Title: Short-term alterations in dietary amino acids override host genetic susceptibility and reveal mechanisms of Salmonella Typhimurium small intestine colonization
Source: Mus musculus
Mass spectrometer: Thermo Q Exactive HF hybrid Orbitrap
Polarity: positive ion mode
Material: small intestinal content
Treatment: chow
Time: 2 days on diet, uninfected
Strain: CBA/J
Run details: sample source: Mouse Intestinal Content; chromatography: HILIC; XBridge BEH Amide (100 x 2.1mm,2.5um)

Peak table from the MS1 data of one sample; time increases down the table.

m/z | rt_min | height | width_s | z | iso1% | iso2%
284.124 | 5.74 | 8.7e5 | 4 | - | - | -
244.093 | 5.74 | 6.4e5 | 5 | - | - | -
474.173 | 5.74 | 5.9e5 | 4 | - | - | -
221.095 | 5.74 | 5.2e5 | 5 | - | - | -
160.097 | 5.74 | 5.2e5 | 7 | - | - | -
391.207 | 5.74 | 4.1e5 | 9 | - | - | -
224.078 | 5.74 | 2.6e6 | 4 | - | - | -
258.108 | 5.74 | 7.8e5 | 4 | - | - | -
176.128 | 5.74 | 1.1e6 | 4 | - | - | -
245.150 | 5.74 | 8.4e5 | 5 | - | - | -
303.071 | 5.75 | 2.4e6 | 4 | 1 | 17 | -
355.161 | 5.75 | 1.0e6 | 4 | - | - | -
171.179 | 5.75 | 4.9e5 | 3 | - | - | -
342.129 | 5.76 | 2.8e6 | 6 | 1 | 16 | -
153.158 | 5.76 | 2.5e6 | 2 | - | - | -
519.116 | 5.76 | 9.6e5 | 7 | - | - | -
745.427 | 5.76 | 4.8e5 | 9 | 1 | 52 | -
127.039 | 5.76 | 4.4e5 | 4 | - | - | -
245.077 | 5.77 | 8.2e5 | 4 | - | - | -
267.134 | 5.77 | 1.4e6 | 6 | - | - | -
404.186 | 5.77 | 1.1e6 | 5 | 1 | 18 | -
143.082 | 5.77 | 1.0e6 | 5 | 1 | 9 | -
242.113 | 5.77 | 4.7e5 | 13 | - | - | -
276.158 | 5.78 | 2.1e6 | 4 | 2 | 33 | -
138.055 | 5.78 | 9.6e5 | 12 | - | - | -
325.053 | 5.78 | 7.3e5 | 3 | 1 | 12 | -
226.082 | 5.78 | 4.6e5 | 21 | - | - | -
433.266 | 5.78 | 4.2e5 | 4 | - | - | -
118.086 | 5.78 | 2.8e6 | 3 | - | - | -
271.122 | 5.78 | 1.3e6 | 5 | - | - | -
279.134 | 5.78 | 1.1e6 | 12 | 1 | 16 | -
74.096 | 5.79 | 3.6e6 | 5 | - | - | -
226.155 | 5.80 | 8.8e5 | 5 | - | - | -
239.150 | 5.80 | 5.4e5 | 5 | - | - | -
122.071 | 5.82 | 7.4e5 | 6 | - | - | -
205.071 | 5.82 | 6.6e5 | 9 | 1 | 9 | -
221.092 | 5.83 | 4.4e5 | 8 | - | - | -
146.129 | 5.83 | 1.2e6 | 6 | 1 | 8 | -
129.102 | 5.83 | 4.6e5 | 6 | - | - | -
423.090 | 5.84 | 1.2e6 | 7 | 1 | 15 | 7
303.155 | 5.88 | 8.2e5 | 10 | 1 | 15 | -
695.378 | 5.90 | 2.1e6 | 6 | 1 | 37 | 7
486.292 | 5.92 | 6.9e5 | 7 | - | - | -
74.096 | 5.93 | 3.2e6 | 12 | - | - | -
168.066 | 5.95 | 2.1e6 | 8 | 1 | 10 | -
86.060 | 5.95 | 9.7e5 | 3 | - | - | -
508.274 | 5.95 | 5.7e5 | 7 | 1 | 20 | -
688.387 | 5.95 | 9.0e5 | 8 | - | - | -
165.055 | 5.96 | 2.5e6 | 2 | - | - | -
103.087 | 5.96 | 6.7e5 | 7 | - | - | -
189.123 | 5.97 | 1.9e6 | 3 | - | - | -
223.108 | 5.97 | 1.1e6 | 6 | 1 | 10 | -
114.066 | 5.97 | 7.7e5 | 5 | - | - | -
304.187 | 5.97 | 5.9e5 | 9 | - | - | -
467.250 | 5.97 | 5.1e5 | 10 | 1 | 26 | -
326.168 | 5.98 | 5.3e5 | 6 | 1 | 16 | -
489.232 | 5.98 | 5.0e5 | 6 | - | - | -
710.369 | 5.98 | 5.8e5 | 6 | 1 | 32 | -
308.158 | 5.98 | 4.2e5 | 8 | - | - | -
147.044 | 5.99 | 1.1e6 | 2 | - | - | -
145.072 | 5.99 | 7.2e5 | 5 | - | - | -
189.069 | 5.99 | 5.6e5 | 7 | - | - | -
160.097 | 5.99 | 4.7e5 | 3 | - | - | -
324.180 | 5.99 | 5.9e5 | 5 | - | - | -
403.197 | 5.99 | 4.3e5 | 7 | 1 | 21 | -
189.123 | 5.99 | 1.9e6 | 2 | - | - | -
138.103 | 5.99 | 1.1e6 | 1 | - | - | -
233.150 | 5.99 | 9.6e5 | 11 | - | - | -
213.123 | 6.00 | 1.7e6 | 7 | - | - | -
150.077 | 6.00 | 5.8e5 | 5 | - | - | -
512.269 | 6.00 | 4.5e5 | 5 | - | - | -
119.090 | 6.00 | 1.7e6 | 2 | - | - | -
204.063 | 6.00 | 4.8e5 | 4 | - | - | -
353.179 | 6.00 | 4.6e5 | 6 | - | - | -
241.129 | 6.00 | 4.3e5 | 6 | - | - | -
95.049 | 6.01 | 6.0e5 | 6 | - | - | -
331.197 | 6.01 | 4.1e5 | 6 | - | - | -
600.291 | 6.01 | 4.9e5 | 4 | 1 | 41 | -
147.044 | 6.02 | 1.5e6 | 2 | 1 | 9 | -
123.044 | 6.02 | 2.8e6 | 6 | 1 | 7 | -
119.049 | 6.02 | 1.5e6 | 4 | - | - | -
91.055 | 6.02 | 9.3e5 | 6 | - | - | -
123.055 | 6.03 | 1.5e6 | 2 | - | - | -
306.145 | 6.03 | 1.2e6 | 6 | - | - | -
230.125 | 6.03 | 4.2e5 | 5 | - | - | -
224.139 | 6.03 | 1.7e6 | 6 | - | - | -
286.176 | 6.03 | 5.6e5 | 12 | - | - | -
381.211 | 6.04 | 1.2e6 | 6 | 1 | 19 | -
702.307 | 6.04 | 7.0e5 | 8 | - | - | -
238.119 | 6.04 | 6.9e5 | 7 | 1 | 15 | -
297.144 | 6.04 | 6.7e5 | 10 | 1 | 14 | -
189.123 | 6.04 | 2.0e6 | 3 | 1 | 10 | -
73.084 | 6.04 | 5.3e5 | 7 | - | - | -
123.055 | 6.05 | 2.0e6 | 3 | 1 | 10 | -
367.195 | 6.05 | 4.1e5 | 7 | - | - | -
138.103 | 6.05 | 3.3e6 | 5 | 1 | 9 | -
260.160 | 6.05 | 1.8e6 | 7 | 1 | 14 | -
174.113 | 6.05 | 1.2e6 | 2 | - | - | -
229.149 | 6.05 | 5.0e5 | 6 | - | - | -
345.213 | 6.06 | 1.0e6 | 4 | - | - | -
401.239 | 6.06 | 6.1e5 | 10 | - | - | -
357.213 | 6.06 | 5.9e5 | 8 | - | - | -
292.165 | 6.06 | 4.5e5 | 5 | - | - | -
959.520 | 6.06 | 4.3e5 | 6 | 1 | 63 | -
359.229 | 6.06 | 1.7e6 | 5 | - | - | -
316.187 | 6.06 | 8.3e5 | 8 | 1 | 17 | -
127.140 | 6.06 | 7.1e5 | 7 | - | - | -
294.155 | 6.06 | 4.2e5 | 7 | 1 | 22 | -
189.123 | 6.06 | 2.2e6 | 2 | - | - | -
456.281 | 6.06 | 8.9e5 | 9 | - | - | -
593.312 | 6.06 | 4.3e5 | 4 | 1 | 20 | -
511.251 | 6.07 | 7.1e5 | 6 | - | - | -
230.152 | 6.07 | 4.2e5 | 6 | - | - | -
696.381 | 6.07 | 1.7e6 | 5 | 1 | 20 | -
202.071 | 6.07 | 1.1e6 | 5 | - | - | -
330.202 | 6.07 | 6.6e5 | 10 | - | - | -
160.097 | 6.08 | 1.6e6 | 5 | 1 | 11 | -
148.060 | 6.08 | 1.3e6 | 4 | - | - | -
154.050 | 6.08 | 8.8e5 | 4 | - | - | -
186.087 | 6.08 | 6.7e5 | 3 | - | - | -
271.140 | 6.08 | 1.4e6 | 5 | - | - | -
158.092 | 6.08 | 8.5e5 | 7 | - | - | -
310.176 | 6.08 | 4.1e5 | 5 | - | - | -
592.309 | 6.09 | 1.5e6 | 4 | - | - | -
423.221 | 6.09 | 6.7e5 | 10 | 1 | 25 | -
174.113 | 6.09 | 2.9e6 | 3 | 1 | 8 | -
614.291 | 6.09 | 1.4e6 | 3 | 1 | 30 | -
533.233 | 6.09 | 1.0e6 | 2 | 1 | 21 | -
478.263 | 6.09 | 5.8e5 | 2 | 1 | 28 | -
397.206 | 6.09 | 5.3e5 | 2 | - | - | -
211.105 | 6.09 | 5.2e5 | 2 | - | - | -
245.150 | 6.10 | 1.2e6 | 6 | - | - | -
122.063 | 6.10 | 8.7e5 | 2 | - | - | -
217.068 | 6.10 | 2.9e6 | 3 | 1 | 7 | -
347.095 | 6.10 | 1.1e6 | 3 | 1 | 10 | -
495.296 | 6.10 | 8.7e5 | 4 | 1 | 33 | -
277.089 | 6.10 | 8.4e5 | 3 | 1 | 10 | -
74.096 | 6.10 | 3.3e6 | 12 | - | - | -
251.137 | 6.10 | 2.3e6 | 2 | 1 | 11 | -
105.037 | 6.10 | 8.8e5 | 2 | - | - | -
636.272 | 6.10 | 6.2e5 | 2 | 1 | 29 | -
244.079 | 6.10 | 4.6e5 | 3 | - | - | -
162.050 | 6.11 | 9.5e5 | 2 | 1 | 8 | -
196.181 | 6.13 | 2.2e6 | 5 | - | - | -
196.094 | 6.13 | 1.1e6 | 3 | - | - | -
165.131 | 6.13 | 1.7e6 | 6 | 1 | 7 | -
170.163 | 6.14 | 8.4e5 | 6 | - | - | -
187.108 | 6.14 | 4.8e5 | 5 | 1 | 10 | -
193.151 | 6.16 | 3.3e6 | 6 | 1 | 7 | -
118.086 | 6.16 | 1.2e6 | 5 | - | - | -
117.074 | 6.17 | 1.1e6 | 7 | 1 | 10 | -
225.123 | 6.17 | 5.9e5 | 5 | 1 | 12 | -
70.065 | 6.17 | 8.1e5 | 5 | 1 | 6 | -
193.151 | 6.19 | 1.8e6 | 2 | - | - | -
228.022 | 6.19 | 4.1e5 | 5 | - | - | -
514.230 | 6.19 | 4.1e5 | 6 | 1 | 29 | -
872.831 | 6.20 | 5.2e5 | 7 | 1 | 18 | -
770.851 | 6.20 | 2.1e6 | 6 | - | - | -
906.825 | 6.20 | 1.1e6 | 7 | - | - | -
296.009 | 6.20 | 1.1e6 | 5 | - | - | -
974.813 | 6.20 | 7.7e5 | 7 | 1 | 22 | -
499.905 | 6.20 | 4.9e5 | 5 | - | - | -
263.137 | 6.20 | 4.6e5 | 7 | 1 | 14 | -
126.022 | 6.20 | 1.1e6 | 2 | - | - | -
736.857 | 6.20 | 5.9e5 | 7 | 1 | 14 | -
804.844 | 6.20 | 5.4e5 | 8 | - | - | -
634.876 | 6.21 | 3.0e6 | 5 | - | - | -
702.863 | 6.21 | 2.7e6 | 6 | 1 | 13 | 4
838.838 | 6.21 | 1.6e6 | 7 | 1 | 18 | -
225.123 | 6.21 | 4.3e5 | 2 | - | - | -
1042.800 | 6.22 | 4.2e5 | 7 | - | - | -
169.986 | 6.22 | 1.4e6 | 2 | - | - | -
154.095 | 6.23 | 9.3e5 | 2 | - | - | -
213.123 | 6.23 | 8.1e5 | 7 | 1 | 13 | -
193.151 | 6.23 | 7.6e5 | 3 | - | - | -
169.986 | 6.24 | 1.7e6 | 2 | - | - | -
305.961 | 6.24 | 7.2e5 | 5 | - | - | -
148.004 | 6.25 | 7.5e5 | 5 | - | - | -
236.149 | 6.25 | 4.5e5 | 6 | 1 | 10 | -
169.095 | 6.25 | 4.4e5 | 6 | - | - | -
243.134 | 6.25 | 5.7e5 | 10 | - | - | -
225.146 | 6.26 | 1.7e6 | 6 | 1 | 11 | -
215.139 | 6.26 | 6.0e5 | 8 | 1 | 10 | -
655.334 | 6.26 | 5.1e5 | 7 | 1 | 41 | 10
237.973 | 6.26 | 5.0e5 | 5 | - | - | -
154.095 | 6.26 | 1.7e6 | 5 | - | - | -
126.022 | 6.27 | 3.0e6 | 3 | - | - | -
270.156 | 6.27 | 3.1e6 | 4 | 1 | 12 | -
132.113 | 6.28 | 9.5e5 | 6 | 1 | 6 | -
130.086 | 6.28 | 4.3e5 | 6 | 1 | 8 | -
115.087 | 6.28 | 4.1e5 | 6 | 1 | 9 | -
309.167 | 6.28 | 6.0e5 | 6 | 1 | 14 | -
147.113 | 6.28 | 4.7e5 | 6 | - | - | -
74.096 | 6.29 | 2.9e6 | 1 | - | - | -
699.340 | 6.29 | 4.2e5 | 5 | - | - | -
890.420 | 6.30 | 4.4e5 | 3 | 2 | 106 | -
868.438 | 6.31 | 1.2e6 | 4 | 2 | 93 | -
879.429 | 6.31 | 7.0e5 | 4 | 2 | 99 | -
184.095 | 6.31 | 1.2e6 | 6 | 1 | 8 | -
217.070 | 6.31 | 7.4e5 | 5 | 1 | 7 | -
857.448 | 6.31 | 1.9e6 | 5 | 2 | 104 | -
74.096 | 6.32 | 3.1e6 | 1 | - | - | -
160.097 | 6.33 | 1.2e6 | 5 | 1 | 8 | -
118.086 | 6.33 | 9.4e5 | 6 | - | - | -
205.068 | 6.34 | 1.9e6 | 1 | - | - | -
200.140 | 6.34 | 1.0e6 | 5 | 1 | 10 | -
757.370 | 6.34 | 6.8e5 | 5 | 1 | 32 | 8
74.096 | 6.36 | 3.2e6 | 4 | - | - | -
319.100 | 6.37 | 7.1e5 | 6 | 1 | 13 | -
266.160 | 6.38 | 1.2e6 | 1 | - | - | -
497.134 | 6.40 | 6.7e5 | 7 | 1 | 23 | 5
280.129 | 6.41 | 7.6e5 | 6 | - | - | -
118.086 | 6.41 | 9.8e5 | 4 | - | - | -
207.073 | 6.42 | 6.3e5 | 6 | - | - | -
290.171 | 6.43 | 6.5e5 | 7 | 1 | 15 | -
259.092 | 6.43 | 5.8e5 | 5 | 1 | 12 | -
302.111 | 6.43 | 5.8e5 | 5 | - | - | -
260.161 | 6.43 | 4.4e5 | 13 | 1 | 15 | -
206.072 | 6.44 | 3.4e6 | 5 | - | - | -
387.147 | 6.44 | 1.3e6 | 5 | 1 | 15 | -
342.130 | 6.44 | 4.2e5 | 20 | - | - | -
317.182 | 6.44 | 1.6e6 | 6 | 1 | 13 | -
116.071 | 6.44 | 8.8e5 | 31 | - | - | -
312.153 | 6.44 | 6.6e5 | 5 | - | - | -
282.142 | 6.44 | 6.3e5 | 5 | - | - | -
288.108 | 6.44 | 6.1e5 | 4 | 1 | 12 | -
747.403 | 6.44 | 5.7e5 | 5 | 1 | 39 | 13
233.150 | 6.44 | 4.6e5 | 6 | 1 | 14 | -
153.158 | 6.45 | 2.7e6 | 2 | - | - | -
285.101 | 6.45 | 5.7e5 | 6 | 1 | 11 | 7
218.114 | 6.45 | 4.1e5 | 6 | - | - | -
339.164 | 6.45 | 2.6e6 | 5 | 1 | 15 | -
353.179 | 6.45 | 8.6e5 | 5 | 1 | 14 | -
242.096 | 6.45 | 4.4e5 | 5 | - | - | -
769.385 | 6.46 | 5.1e5 | 4 | - | - | -
203.053 | 6.46 | 8.1e5 | 5 | 1 | 7 | -
244.111 | 6.47 | 1.2e6 | 2 | - | - | -
331.197 | 6.47 | 6.3e5 | 7 | - | - | -
268.127 | 6.48 | 3.1e6 | 6 | - | - | -
143.082 | 6.48 | 7.8e5 | 6 | 1 | 7 | -
295.129 | 6.49 | 4.6e5 | 5 | - | - | -
270.181 | 6.49 | 4.6e5 | 5 | 1 | 14 | -
124.087 | 6.49 | 3.0e6 | 2 | - | - | -
114.066 | 6.49 | 4.4e5 | 6 | - | - | -
244.111 | 6.49 | 1.3e6 | 4 | 1 | 11 | -
209.103 | 6.49 | 8.3e5 | 5 | 1 | 10 | -
246.145 | 6.50 | 1.8e6 | 13 | - | - | -
199.108 | 6.52 | 5.4e5 | 6 | - | - | -
95.061 | 6.54 | 6.0e5 | 5 | - | - | -
156.033 | 6.55 | 2.6e6 | 5 | 1 | 3 | 5
178.015 | 6.55 | 6.2e5 | 6 | - | - | -
251.114 | 6.55 | 4.5e5 | 6 | 1 | 15 | -
332.181 | 6.55 | 4.1e5 | 12 | 1 | 19 | -
452.248 | 6.56 | 5.8e5 | 7 | 1 | 22 | -
239.114 | 6.56 | 1.5e6 | 6 | 1 | 10 | -
208.181 | 6.57 | 2.8e6 | 5 | 1 | 14 | -
430.266 | 6.57 | 6.9e5 | 5 | - | - | -
472.277 | 6.58 | 3.4e6 | 6 | 1 | 22 | -
225.146 | 6.58 | 7.4e5 | 6 | 1 | 11 | -
92.037 | 6.58 | 4.6e5 | 102 | - | - | -
220.137 | 6.59 | 5.1e5 | 7 | - | - | -
495.262 | 6.60 | 8.3e5 | 6 | - | - | -
253.118 | 6.60 | 6.7e5 | 9 | - | - | -
187.108 | 6.60 | 2.2e6 | 9 | - | - | -
241.116 | 6.60 | 1.8e6 | 7 | 1 | 11 | -
355.161 | 6.60 | 5.0e5 | 8 | 1 | 16 | -
212.089 | 6.61 | 5.5e5 | 6 | 1 | 9 | -
266.075 | 6.61 | 4.3e5 | 11 | - | - | -
312.153 | 6.62 | 6.9e5 | 5 | 1 | 13 | -
187.108 | 6.63 | 3.4e6 | 1 | - | - | -
203.053 | 6.63 | 3.1e6 | 2 | 1 | 7 | -
189.123 | 6.63 | 1.6e6 | 1 | - | - | -
346.197 | 6.63 | 5.4e5 | 6 | - | - | -
155.082 | 6.63 | 5.4e5 | 7 | - | - | -
294.155 | 6.63 | 1.2e6 | 19 | - | - | -
587.340 | 6.63 | 7.8e5 | 5 | 1 | 27 | 7
302.171 | 6.63 | 6.3e5 | 7 | 1 | 17 | -
321.115 | 6.63 | 5.8e5 | 4 | 1 | 13 | -
247.129 | 6.63 | 5.1e5 | 5 | - | - | -
581.822 | 6.63 | 4.9e5 | 4 | 2 | 68 | -
884.438 | 6.63 | 4.5e5 | 5 | 2 | 105 | -
609.322 | 6.64 | 8.0e5 | 5 | 1 | 29 | 7
173.092 | 6.64 | 4.2e5 | 5 | - | - | -
310.176 | 6.65 | 2.0e6 | 9 | 1 | 17 | -
273.119 | 6.65 | 4.2e5 | 5 | 1 | 11 | -
184.072 | 6.66 | 2.3e6 | 2 | - | - | -
159.076 | 6.66 | 4.7e5 | 5 | - | - | -
353.179 | 6.67 | 2.8e6 | 5 | - | - | -
328.187 | 6.67 | 1.3e6 | 7 | 1 | 15 | -
616.366 | 6.67 | 6.3e5 | 5 | 1 | 29 | -
207.080 | 6.67 | 4.3e5 | 6 | - | - | -
333.155 | 6.67 | 4.2e5 | 5 | - | - | -
197.090 | 6.67 | 4.9e5 | 7 | - | - | -
141.066 | 6.68 | 7.8e5 | 7 | 1 | 7 | -
211.071 | 6.68 | 6.1e5 | 5 | 1 | 11 | -
724.351 | 6.68 | 5.8e5 | 5 | 1 | 40 | 7
206.054 | 6.68 | 5.2e5 | 6 | - | - | -
615.335 | 6.68 | 4.4e5 | 6 | - | - | -
184.072 | 6.69 | 3.3e6 | 4 | 1 | 7 | -
175.108 | 6.69 | 1.9e6 | 3 | - | - | -
190.127 | 6.70 | 2.2e6 | 5 | 1 | 4 | -
130.050 | 6.70 | 2.7e6 | 5 | 1 | 6 | -
331.197 | 6.70 | 2.1e6 | 6 | - | - | -
211.105 | 6.71 | 1.7e6 | 5 | 1 | 8 | -
260.160 | 6.71 | 4.5e5 | 7 | 1 | 11 | -
451.142 | 6.71 | 4.1e5 | 6 | 1 | 21 | -
175.108 | 6.72 | 2.3e6 | 3 | 1 | 7 | -
188.103 | 6.72 | 9.9e5 | 5 | 1 | 8 | -
118.086 | 6.72 | 9.4e5 | 94 | - | - | -
456.281 | 6.73 | 8.4e5 | 8 | - | - | -
258.156 | 6.73 | 9.6e5 | 6 | 1 | 12 | -
154.098 | 6.73 | 9.1e5 | 6 | - | - | -
478.264 | 6.74 | 1.1e6 | 6 | 1 | 23 | 4
143.082 | 6.75 | 2.5e6 | 3 | - | - | -
731.354 | 6.75 | 1.1e6 | 5 | 1 | 39 | 7
261.144 | 6.75 | 1.1e6 | 16 | - | - | -
346.091 | 6.75 | 5.7e5 | 6 | - | - | -
160.097 | 6.76 | 4.5e5 | 6 | - | - | -
478.800 | 6.77 | 5.6e5 | 5 | 2 | 51 | -
312.153 | 6.77 | 6.9e5 | 4 | 1 | 12 | -
290.171 | 6.77 | 1.4e6 | 5 | 1 | 13 | -
237.153 | 6.77 | 1.2e6 | 6 | - | - | -
292.202 | 6.78 | 2.0e6 | 5 | 1 | 20 | -
338.087 | 6.78 | 6.3e5 | 6 | 1 | 16 | -
148.043 | 6.78 | 1.2e6 | 5 | - | - | -
215.150 | 6.79 | 2.7e6 | 5 | 1 | 10 | -
284.160 | 6.79 | 5.5e5 | 14 | - | - | -
134.081 | 6.79 | 1.6e6 | 6 | 1 | 5 | -
294.145 | 6.79 | 6.7e5 | 4 | 1 | 16 | -
327.130 | 6.80 | 4.4e5 | 5 | 1 | 16 | -
276.155 | 6.80 | 1.3e6 | 10 | 1 | 13 | -
458.261 | 6.80 | 6.7e5 | 6 | - | - | -
237.135 | 6.81 | 5.8e5 | 6 | 1 | 14 | -
258.145 | 6.82 | 4.5e5 | 7 | 1 | 14 | -
344.181 | 6.83 | 4.6e5 | 12 | - | - | -
430.266 | 6.83 | 4.2e5 | 5 | 1 | 23 | -
219.010 | 6.84 | 5.8e5 | 5 | - | - | -
178.107 | 6.84 | 4.3e5 | 5 | - | - | -
320.124 | 6.85 | 1.3e6 | 5 | 1 | 18 | -
315.166 | 6.85 | 5.7e5 | 5 | 1 | 16 | -
120.011 | 6.85 | 4.3e5 | 5 | - | - | -
305.134 | 6.85 | 1.5e6 | 4 | 1 | 12 | -
319.140 | 6.85 | 6.3e5 | 5 | - | - | -
185.140 | 6.85 | 4.7e5 | 5 | - | - | -
616.819 | 6.86 | 2.2e6 | 5 | 2 | 68 | -
212.103 | 6.86 | 2.3e6 | 5 | 1 | 10 | -
74.096 | 6.87 | 3.6e6 | 5 | - | - | -
385.219 | 6.87 | 5.1e5 | 7 | 1 | 20 | -
259.104 | 6.87 | 1.1e6 | 5 | 1 | 10 | -
186.124 | 6.87 | 8.4e5 | 5 | 1 | 11 | -
327.116 | 6.87 | 4.1e5 | 6 | 1 | 15 | -
303.166 | 6.88 | 8.4e5 | 9 | - | - | -
615.325 | 6.88 | 4.3e5 | 5 | - | - | -
260.161 | 6.89 | 1.4e6 | 5 | 1 | 13 | -
393.169 | 6.89 | 5.7e5 | 6 | 1 | 25 | -
277.118 | 6.91 | 1.4e6 | 5 | - | - | -
318.166 | 6.91 | 1.3e6 | 7 | - | - | -
322.212 | 6.91 | 5.7e5 | 10 | - | - | -
246.145 | 6.91 | 3.2e6 | 2 | - | - | -
280.090 | 6.91 | 1.0e6 | 5 | 1 | 11 | -
290.135 | 6.91 | 4.3e5 | 7 | 1 | 14 | -
534.191 | 6.92 | 4.5e5 | 3 | 1 | 20 | -
295.129 | 6.92 | 2.1e6 | 5 | 1 | 15 | -
229.118 | 6.92 | 1.7e6 | 6 | 1 | 10 | -
357.213 | 6.92 | 8.0e5 | 7 | 1 | 19 | -
364.111 | 6.92 | 4.8e5 | 6 | - | - | -
239.103 | 6.92 | 4.8e5 | 4 | - | - | -
876.951 | 6.93 | 4.7e5 | 7 | 1 | 53 | -
300.165 | 6.93 | 5.1e5 | 4 | - | - | -
272.134 | 6.94 | 1.0e6 | 5 | 1 | 10 | -
255.107 | 6.94 | 8.5e5 | 4 | 1 | 10 | -
228.134 | 6.94 | 6.6e5 | 4 | 1 | 11 | -
124.039 | 6.94 | 5.9e5 | 4 | - | - | -
256.082 | 6.95 | 1.9e6 | 4 | 1 | 12 | -
230.114 | 6.95 | 1.5e6 | 15 | 1 | 11 | -
268.127 | 6.95 | 5.9e5 | 4 | 1 | 10 | -
348.176 | 6.95 | 5.7e5 | 5 | - | - | -
984.487 | 6.95 | 9.8e5 | 5 | 2 | 106 | -
388.135 | 6.95 | 8.3e5 | 4 | - | - | -
216.098 | 6.96 | 6.3e5 | 4 | - | - | -
133.074 | 6.96 | 4.8e5 | 1 | - | - | -
877.453 | 6.96 | 4.8e5 | 7 | - | - | -
217.130 | 6.97 | 3.0e6 | 2 | - | - | -
164.092 | 6.97 | 6.9e5 | 5 | 1 | 9 | -
389.178 | 6.97 | 4.7e5 | 3 | - | - | -
722.850 | 6.97 | 4.3e5 | 4 | 2 | 78 | -
486.254 | 6.98 | 4.7e5 | 6 | 1 | 17 | -
219.134 | 6.98 | 1.7e6 | 6 | - | - | -
277.085 | 6.98 | 7.2e5 | 5 | - | - | -
902.733 | 6.99 | 2.7e6 | 5 | 1 | 13 | -
902.482 | 6.99 | 2.5e6 | 6 | 2 | 86 | -
485.251 | 6.99 | 1.6e6 | 5 | - | - | -
902.232 | 6.99 | 1.3e6 | 4 | 1 | 86 | -
408.154 | 6.99 | 4.4e5 | 4 | - | - | -
90.055 | 7.00 | 1.4e6 | 2 | - | - | -
126.103 | 7.00 | 2.9e6 | 2 | - | - | -
389.203 | 7.00 | 4.1e5 | 11 | - | - | -
292.202 | 7.01 | 1.8e6 | 6 | 1 | 17 | -
205.118 | 7.01 | 1.0e6 | 2 | - | - | -
126.103 | 7.01 | 3.4e6 | 2 | - | - | -
